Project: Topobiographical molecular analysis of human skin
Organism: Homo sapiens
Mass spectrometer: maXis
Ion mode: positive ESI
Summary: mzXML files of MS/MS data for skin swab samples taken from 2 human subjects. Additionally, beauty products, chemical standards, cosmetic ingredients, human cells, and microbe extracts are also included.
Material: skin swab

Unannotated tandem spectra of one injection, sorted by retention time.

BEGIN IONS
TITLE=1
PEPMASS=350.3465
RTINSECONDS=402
98.099 7
107.071 8
111.125 7
113.131 6
127.148 8
133.087 47
151.096 100
152.100 10
183.209 12
184.210 6
221.142 7
227.235 6
229.221 7
230.134 7
271.260 10
295.070 6
302.303 8
331.258 6
333.300 26
334.304 10
335.316 6
END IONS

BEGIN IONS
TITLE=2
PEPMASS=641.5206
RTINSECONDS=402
133.087 53
175.096 30
177.111 75
183.213 17
221.139 31
265.165 40
267.182 22
271.261 37
283.175 17
283.263 33
310.199 21
315.292 47
325.200 100
326.201 37
327.196 18
337.106 76
338.109 54
341.169 21
353.216 22
359.316 21
371.227 18
397.244 21
415.252 25
421.352 20
441.270 22
459.279 76
460.281 27
461.274 33
END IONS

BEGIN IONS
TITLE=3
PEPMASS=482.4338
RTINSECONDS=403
133.085 15
175.097 4
177.111 16
178.114 5
183.210 5
283.175 55
284.179 10
465.378 100
466.381 23
467.383 5
END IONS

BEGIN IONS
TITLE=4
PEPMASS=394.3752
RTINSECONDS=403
127.146 8
133.086 25
161.113 4
177.110 14
195.122 100
196.125 10
197.126 6
306.131 4
377.326 75
378.332 28
END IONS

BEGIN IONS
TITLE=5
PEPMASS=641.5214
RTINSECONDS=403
133.086 100
134.096 13
149.060 14
177.110 67
178.118 36
205.150 12
219.127 13
221.140 29
239.147 15
265.163 30
267.187 18
271.268 14
283.177 20
291.156 14
309.192 25
315.290 62
316.287 18
325.196 56
337.104 76
341.170 16
353.219 15
360.322 14
365.144 17
371.222 17
415.249 14
459.280 47
460.284 21
597.453 17
END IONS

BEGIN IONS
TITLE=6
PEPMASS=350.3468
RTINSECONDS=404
127.146 10
133.085 8
134.088 6
135.100 4
141.160 6
151.096 100
152.099 8
170.095 5
183.210 5
317.204 5
333.301 19
333.339 5
334.304 6
END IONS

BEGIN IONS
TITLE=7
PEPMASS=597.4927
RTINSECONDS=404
117.083 10
127.146 12
133.085 65
134.084 10
135.115 11
173.101 10
173.122 12
177.112 50
179.126 16
183.210 27
221.138 29
222.134 15
227.239 27
239.153 15
265.161 20
271.263 23
292.225 11
315.290 30
316.292 12
325.198 14
327.197 18
353.210 12
359.305 12
371.225 21
415.255 100
416.256 30
451.196 12
553.435 12
END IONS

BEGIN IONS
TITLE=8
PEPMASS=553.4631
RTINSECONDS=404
110.061 13
123.112 11
133.085 100
134.092 17
135.099 10
153.092 11
162.122 16
175.098 14
177.111 58
178.112 10
183.211 14
185.131 11
195.120 11
221.138 28
225.113 11
227.239 16
239.142 16
265.166 23
271.260 25
283.179 32
306.215 10
309.181 16
315.286 27
316.288 27
327.198 26
371.225 77
372.226 19
377.333 12
END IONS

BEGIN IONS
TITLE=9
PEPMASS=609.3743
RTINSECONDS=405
133.084 45
161.119 17
177.109 24
178.132 24
189.039 18
208.101 30
221.144 24
264.035 18
264.165 19
283.268 23
286.301 18
302.202 17
311.182 21
378.223 19
415.247 33
415.357 22
428.272 23
429.228 19
429.359 23
436.166 17
437.238 17
531.384 19
595.319 16
597.105 19
597.460 100
607.066 21
607.327 35
607.389 24
END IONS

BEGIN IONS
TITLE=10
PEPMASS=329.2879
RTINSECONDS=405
95.086 7
97.064 6
97.101 6
107.085 6
109.101 13
111.079 7
118.085 7
121.100 36
123.117 20
124.119 7
125.095 6
135.116 27
137.132 28
139.109 7
149.060 15
149.133 23
163.145 8
164.152 6
195.174 7
219.211 94
220.215 18
221.219 8
237.221 100
238.224 28
255.233 21
311.258 62
312.261 10
313.254 7
END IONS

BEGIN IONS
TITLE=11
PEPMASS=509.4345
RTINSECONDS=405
107.086 9
117.075 9
119.092 15
133.086 89
152.098 9
163.022 9
167.141 11
177.111 57
183.212 18
195.125 9
221.199 9
227.236 15
271.262 32
283.173 19
284.176 10
295.190 9
315.288 21
318.197 10
327.201 100
328.201 18
348.242 27
348.742 8
351.250 9
368.760 10
406.751 9
465.378 12
469.170 10
485.813 12
END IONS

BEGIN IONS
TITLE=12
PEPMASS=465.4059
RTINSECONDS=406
113.130 8
127.144 7
133.086 79
135.105 6
149.024 7
151.097 8
155.094 7
161.967 6
170.051 6
177.113 27
178.116 19
183.208 13
195.127 6
209.029 6
221.137 8
227.239 11
239.148 22
240.156 7
255.238 7
271.259 19
283.175 100
284.179 30
300.263 6
308.143 10
315.287 12
421.350 7
422.346 7
433.331 6
END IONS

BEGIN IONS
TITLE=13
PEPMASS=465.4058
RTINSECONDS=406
113.132 6
127.150 6
133.086 69
161.119 4
177.112 48
183.211 8
195.123 13
221.137 11
227.239 5
239.148 14
240.150 5
283.174 100
284.180 14
285.179 8
421.345 9
463.304 4
END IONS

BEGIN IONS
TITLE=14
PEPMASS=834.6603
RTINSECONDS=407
133.082 31
135.099 33
163.118 34
177.112 62
183.215 31
209.115 33
215.108 31
221.030 36
221.137 36
223.151 38
236.851 31
237.132 34
271.258 36
277.161 33
283.173 33
315.189 33
329.166 41
353.205 31
355.291 41
397.241 41
398.255 36
400.300 34
407.344 36
459.285 43
515.248 34
543.297 36
817.590 100
818.587 93
END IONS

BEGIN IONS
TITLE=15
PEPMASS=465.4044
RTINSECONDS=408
89.058 6
118.960 6
127.148 5
133.086 73
134.091 11
147.117 5
163.077 8
177.112 49
178.121 10
183.214 11
188.110 7
201.026 7
222.145 6
227.014 6
239.145 9
240.151 6
265.165 6
283.175 100
284.177 15
315.288 20
329.242 6
378.153 7
417.332 6
419.304 6
421.353 8
425.199 6
444.162 8
463.306 7
END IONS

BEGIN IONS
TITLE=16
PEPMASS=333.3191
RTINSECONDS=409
105.033 10
106.037 5
107.069 4
127.149 6
128.064 4
133.086 22
149.060 56
150.062 4
151.096 100
152.101 17
251.204 4
257.169 4
285.195 5
313.205 4
END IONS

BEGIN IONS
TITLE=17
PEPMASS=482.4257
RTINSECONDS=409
133.086 19
151.099 4
177.112 14
183.211 6
195.125 4
221.136 6
239.151 6
271.263 5
283.175 59
284.178 12
315.293 5
465.379 100
466.380 29
END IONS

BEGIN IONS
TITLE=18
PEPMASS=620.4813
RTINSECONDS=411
134.091 48
136.053 48
184.217 39
205.158 57
221.136 80
283.265 36
284.166 48
296.181 59
297.129 55
337.107 34
407.200 43
418.268 39
476.317 59
479.271 50
501.954 52
535.340 52
553.423 43
567.401 48
578.389 43
599.461 30
605.333 43
616.483 36
617.056 50
617.498 100
618.317 48
END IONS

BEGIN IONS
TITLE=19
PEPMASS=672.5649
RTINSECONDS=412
115.111 55
116.115 19
117.089 19
132.975 17
159.130 15
173.119 16
173.153 100
174.157 36
175.130 37
176.096 16
189.116 17
219.116 15
231.195 88
243.146 17
272.826 16
289.235 27
309.225 15
318.204 16
331.188 33
332.184 16
347.278 42
407.305 18
481.381 16
563.379 16
588.392 19
655.505 59
656.499 42
658.496 16
END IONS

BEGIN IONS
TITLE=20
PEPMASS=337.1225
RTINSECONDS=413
151.096 63
175.129 66
217.087 57
225.003 57
233.157 57
239.234 57
295.134 46
300.268 100
319.190 71
321.254 54
335.123 60
335.251 54
END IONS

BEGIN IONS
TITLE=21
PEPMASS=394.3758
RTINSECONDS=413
133.086 14
177.112 7
195.123 100
196.127 8
197.128 4
377.326 33
378.330 8
END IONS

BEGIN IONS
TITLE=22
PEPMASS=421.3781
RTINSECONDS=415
89.060 8
109.035 9
117.092 12
127.147 8
133.085 43
134.089 7
141.110 7
151.099 7
163.113 8
166.005 9
177.109 36
179.143 7
183.213 9
195.124 16
196.124 9
209.992 8
221.143 8
230.155 7
239.148 100
239.194 7
240.151 23
241.156 9
251.075 7
259.243 7
358.151 7
377.317 12
393.252 9
395.198 7
END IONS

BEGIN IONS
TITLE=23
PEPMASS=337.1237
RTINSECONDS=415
130.072 100
151.062 58
151.096 52
191.172 61
225.940 70
248.050 58
314.187 70
328.712 73
END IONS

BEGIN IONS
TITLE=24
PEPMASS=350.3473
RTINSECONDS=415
133.085 15
151.096 100
152.098 7
333.299 23
334.301 7
END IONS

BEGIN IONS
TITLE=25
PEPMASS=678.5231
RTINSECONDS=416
141.113 21
159.136 19
174.138 21
175.131 29
199.128 26
201.094 21
221.133 19
257.185 26
294.947 19
311.208 21
312.305 27
337.104 100
338.112 27
365.135 55
366.141 35
373.890 23
434.146 19
452.172 20
476.313 22
505.345 19
507.379 21
545.250 20
554.050 22
597.337 22
641.437 19
657.442 23
674.538 24
675.522 27
END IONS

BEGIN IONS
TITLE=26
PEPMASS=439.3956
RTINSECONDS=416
133.084 15
151.097 5
177.114 6
183.214 4
195.122 7
239.149 100
240.152 18
241.152 5
271.265 5
315.287 5
421.352 54
422.356 22
423.365 6
END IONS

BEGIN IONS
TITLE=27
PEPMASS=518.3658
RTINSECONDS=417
100.967 9
105.034 7
123.045 7
133.083 7
155.188 7
157.133 7
168.043 8
171.105 8
189.042 7
199.131 8
201.151 7
218.002 7
225.107 7
239.152 18
241.141 8
245.137 8
281.247 16
388.766 7
421.353 100
422.357 33
423.358 8
438.378 45
474.189 9
502.310 8
510.004 7
512.652 7
515.353 12
516.369 13
END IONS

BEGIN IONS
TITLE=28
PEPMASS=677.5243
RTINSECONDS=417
105.036 23
135.085 20
145.986 26
157.083 22
174.155 23
177.110 25
210.116 22
227.107 28
232.190 25
284.256 22
288.191 23
312.305 20
314.868 23
336.263 22
342.250 20
350.264 27
354.792 29
365.135 100
380.085 20
395.902 24
429.264 25
468.319 22
504.322 20
595.444 24
606.043 24
627.470 20
673.529 29
674.540 26
END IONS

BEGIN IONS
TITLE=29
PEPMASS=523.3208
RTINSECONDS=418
327.202 12
443.334 100
444.338 24
509.405 20
END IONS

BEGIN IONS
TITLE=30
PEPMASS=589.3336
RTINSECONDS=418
113.977 24
125.996 23
142.940 39
151.038 26
169.896 26
198.035 27
201.142 22
205.129 24
229.200 23
239.090 39
279.103 22
279.141 29
282.123 62
285.182 26
320.072 23
337.106 29
425.323 22
469.355 100
510.336 34
510.430 61
536.410 24
544.359 40
546.353 74
547.361 27
548.854 22
551.363 41
552.365 24
569.375 82
END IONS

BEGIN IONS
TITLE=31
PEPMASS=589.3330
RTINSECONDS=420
121.027 29
131.072 48
142.938 75
143.111 25
151.114 25
195.065 29
203.980 25
213.171 29
215.089 29
241.929 29
261.129 28
265.104 26
282.123 71
283.108 28
297.177 25
333.197 25
393.911 25
421.300 37
423.263 26
443.337 25
469.356 100
470.350 28
485.348 45
509.344 36
509.404 35
510.434 69
569.374 60
587.367 25
END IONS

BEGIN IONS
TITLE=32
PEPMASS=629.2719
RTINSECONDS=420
115.072 64
134.087 53
189.039 58
197.220 58
221.148 89
261.108 100
277.800 67
285.283 56
305.210 53
335.123 53
357.222 53
359.251 56
371.096 53
372.285 56
398.271 56
421.265 61
424.282 61
424.319 56
429.370 67
433.294 61
443.283 56
447.407 53
488.351 61
524.814 58
622.937 100
623.436 64
624.476 61
626.883 67
END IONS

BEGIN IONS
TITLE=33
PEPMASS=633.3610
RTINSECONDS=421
133.087 43
142.936 28
189.105 25
199.128 17
221.138 27
229.808 20
232.141 20
239.088 22
254.146 18
258.894 17
276.156 35
283.740 18
285.276 17
295.692 18
377.207 21
441.313 18
513.380 52
514.382 26
515.383 31
529.367 28
530.363 21
559.374 18
578.906 18
622.935 65
623.434 50
623.943 25
630.237 42
631.454 100
END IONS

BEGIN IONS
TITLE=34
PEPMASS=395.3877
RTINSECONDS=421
133.087 23
151.095 5
177.112 16
178.115 4
183.208 8
195.123 66
196.126 5
271.263 7
377.326 100
378.328 30
379.331 6
END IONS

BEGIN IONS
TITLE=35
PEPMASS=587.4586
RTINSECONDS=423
124.080 16
133.086 40
134.084 16
144.076 18
167.090 18
177.116 20
243.152 16
245.941 15
276.152 17
307.269 15
311.255 22
333.190 16
377.211 26
472.277 18
480.806 16
509.402 43
510.414 17
538.857 16
540.774 16
567.370 17
578.908 100
579.411 30
579.484 19
579.670 15
579.909 48
581.394 16
581.911 28
585.327 19
END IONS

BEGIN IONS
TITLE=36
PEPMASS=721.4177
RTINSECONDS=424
133.083 26
144.076 17
149.092 16
165.125 16
177.112 27
194.099 21
237.071 22
239.083 28
307.848 17
309.122 18
315.291 17
325.117 19
365.138 37
365.269 20
366.131 19
367.197 23
377.264 17
397.208 17
447.949 19
510.336 18
557.391 46
601.429 100
602.432 56
619.447 17
620.435 55
621.444 24
622.442 30
633.309 23
END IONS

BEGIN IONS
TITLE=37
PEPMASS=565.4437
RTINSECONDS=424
133.086 28
177.110 22
221.140 12
291.186 8
327.311 8
327.768 9
357.264 8
372.814 8
377.207 12
421.241 9
428.276 8
457.351 7
458.786 19
459.287 8
514.881 10
516.852 12
517.376 13
518.031 8
519.337 11
519.838 12
532.315 8
555.891 9
556.897 100
557.403 72
557.901 19
559.377 32
559.652 8
559.877 15
END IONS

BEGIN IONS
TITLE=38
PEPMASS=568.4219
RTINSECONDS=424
102.074 12
133.085 21
144.073 10
166.090 13
177.116 10
199.142 10
254.135 11
285.286 13
298.165 10
311.245 11
375.217 11
419.312 10
429.305 14
430.228 10
472.284 13
496.743 11
517.354 15
520.340 11
553.400 11
556.896 45
557.406 46
557.901 19
559.375 20
559.874 23
565.411 96
565.913 100
566.414 64
566.918 34
END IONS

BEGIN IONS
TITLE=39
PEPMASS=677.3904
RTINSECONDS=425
128.078 28
133.030 31
142.076 39
157.103 31
160.949 33
164.110 33
213.848 30
244.127 28
284.165 37
298.268 30
311.293 39
315.305 28
327.203 45
337.104 93
337.237 30
365.138 100
366.146 37
375.795 39
390.300 36
433.198 34
508.321 30
557.404 58
567.666 31
575.402 31
597.459 31
636.421 34
673.445 34
675.464 42
END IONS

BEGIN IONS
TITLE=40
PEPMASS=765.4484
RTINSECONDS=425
143.061 19
177.113 29
211.172 20
237.065 16
258.069 19
310.176 21
331.171 23
334.206 17
377.272 16
381.198 16
427.211 24
483.202 17
507.401 29
557.420 20
631.396 18
645.450 100
645.532 16
646.467 33
647.474 17
653.380 17
664.466 50
665.472 25
683.469 17
685.518 30
724.151 17
741.400 16
753.450 17
761.525 17
END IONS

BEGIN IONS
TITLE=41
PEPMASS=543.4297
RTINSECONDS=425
133.085 39
134.091 17
153.053 12
161.122 15
177.111 23
185.128 13
186.125 15
188.108 14
197.229 14
243.154 12
261.135 17
265.215 12
328.254 15
333.187 17
362.236 12
436.766 23
490.858 14
492.854 15
494.838 18
495.345 29
497.324 13
523.419 14
529.383 15
534.883 100
535.385 68
535.886 44
537.366 48
537.869 39
END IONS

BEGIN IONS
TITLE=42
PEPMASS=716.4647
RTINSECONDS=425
141.115 6
161.116 7
173.157 9
189.113 7
218.019 7
223.062 7
227.128 8
277.098 7
283.114 6
296.157 6
297.260 7
311.129 6
330.980 8
347.178 7
365.133 23
371.249 7
374.155 6
393.226 6
421.285 7
425.318 7
601.423 21
619.437 100
620.441 28
620.542 7
621.446 11
641.491 9
695.292 7
701.513 7
END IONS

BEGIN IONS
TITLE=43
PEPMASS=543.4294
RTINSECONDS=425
102.068 8
124.083 7
133.083 17
144.076 13
177.112 18
221.137 8
263.147 6
289.157 6
330.240 8
391.197 6
428.265 8
436.777 8
492.367 11
492.868 9
496.349 6
496.526 6
523.405 9
526.362 9
534.884 100
535.387 31
535.890 28
536.386 11
537.367 21
537.867 15
538.355 11
540.445 7
541.368 9
541.428 6
END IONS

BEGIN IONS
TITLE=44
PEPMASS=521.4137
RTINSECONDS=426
95.093 7
133.085 15
173.135 7
177.110 24
210.122 6
254.137 6
265.166 9
327.761 7
329.314 10
350.281 6
355.230 9
356.186 8
374.263 7
414.764 20
415.265 7
415.766 7
453.314 6
462.366 7
470.350 16
472.830 12
473.330 6
491.515 8
512.870 100
513.372 24
513.873 19
515.343 26
515.844 11
519.360 7
END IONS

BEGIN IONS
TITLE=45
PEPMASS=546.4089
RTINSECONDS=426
102.068 8
126.139 7
133.086 20
147.125 8
187.098 8
210.119 8
222.149 9
285.280 11
309.182 10
325.175 7
338.220 8
350.275 9
377.220 13
419.300 7
439.255 7
439.761 7
494.842 12
534.883 31
535.389 30
535.884 13
537.359 21
537.867 14
538.365 10
543.323 11
543.398 100
543.900 86
544.402 32
544.896 30
END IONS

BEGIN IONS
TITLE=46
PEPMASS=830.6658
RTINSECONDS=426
92.932 44
125.000 42
157.124 96
158.127 51
175.131 44
194.074 47
194.113 51
205.123 47
216.171 47
222.161 42
233.174 47
269.144 49
269.242 47
273.206 100
287.106 64
309.217 53
409.949 53
427.202 69
428.217 56
431.012 56
434.188 58
481.364 44
487.289 44
541.376 44
752.522 51
779.407 51
828.409 56
828.627 56
END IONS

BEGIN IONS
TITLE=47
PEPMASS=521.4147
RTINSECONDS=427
133.086 17
141.116 12
162.991 11
177.110 15
221.136 16
241.250 8
285.281 12
330.237 10
371.786 12
374.264 11
375.190 8
377.215 10
406.249 11
414.762 10
421.251 8
425.191 10
439.167 12
457.181 16
472.826 10
475.309 14
504.354 13
504.856 9
512.872 100
513.373 93
513.873 35
515.353 35
515.850 32
516.356 12
END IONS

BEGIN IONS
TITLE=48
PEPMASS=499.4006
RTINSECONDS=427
102.066 5
117.090 4
124.075 4
126.134 5
144.080 6
173.156 4
177.111 8
265.165 4
285.280 9
295.695 5
317.707 5
329.303 6
333.193 6
341.688 5
349.773 4
377.212 6
392.779 4
412.344 5
421.190 6
482.843 7
490.858 100
491.359 45
491.863 14
493.338 45
493.835 15
494.329 5
496.413 5
497.359 11
END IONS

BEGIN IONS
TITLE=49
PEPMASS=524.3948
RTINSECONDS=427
127.148 6
133.085 19
141.113 10
188.104 7
209.152 11
246.103 6
256.921 6
283.178 6
285.281 9
329.307 7
349.774 7
358.208 7
406.259 7
414.774 14
421.240 6
501.331 7
512.870 41
513.134 7
513.373 31
513.875 35
515.345 29
515.848 23
516.353 6
521.322 9
521.384 100
521.888 100
522.386 18
522.882 7
END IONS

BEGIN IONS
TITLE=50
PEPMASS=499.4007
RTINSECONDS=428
133.085 15
177.109 8
199.120 4
232.127 5
265.164 5
289.171 4
333.185 4
359.252 4
384.231 6
392.749 15
395.228 4
421.188 5
421.338 4
446.831 5
482.838 7
483.348 4
490.859 100
491.359 49
491.862 17
492.119 4
492.364 4
493.337 53
493.836 19
494.338 8
497.357 19
END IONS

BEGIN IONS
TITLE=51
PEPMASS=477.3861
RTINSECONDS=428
102.068 8
133.086 9
285.274 6
289.166 8
333.182 5
362.215 6
370.734 8
373.711 6
468.845 100
469.348 46
469.854 15
470.283 4
470.350 6
471.324 41
471.825 19
472.326 5
475.319 4
475.389 5
END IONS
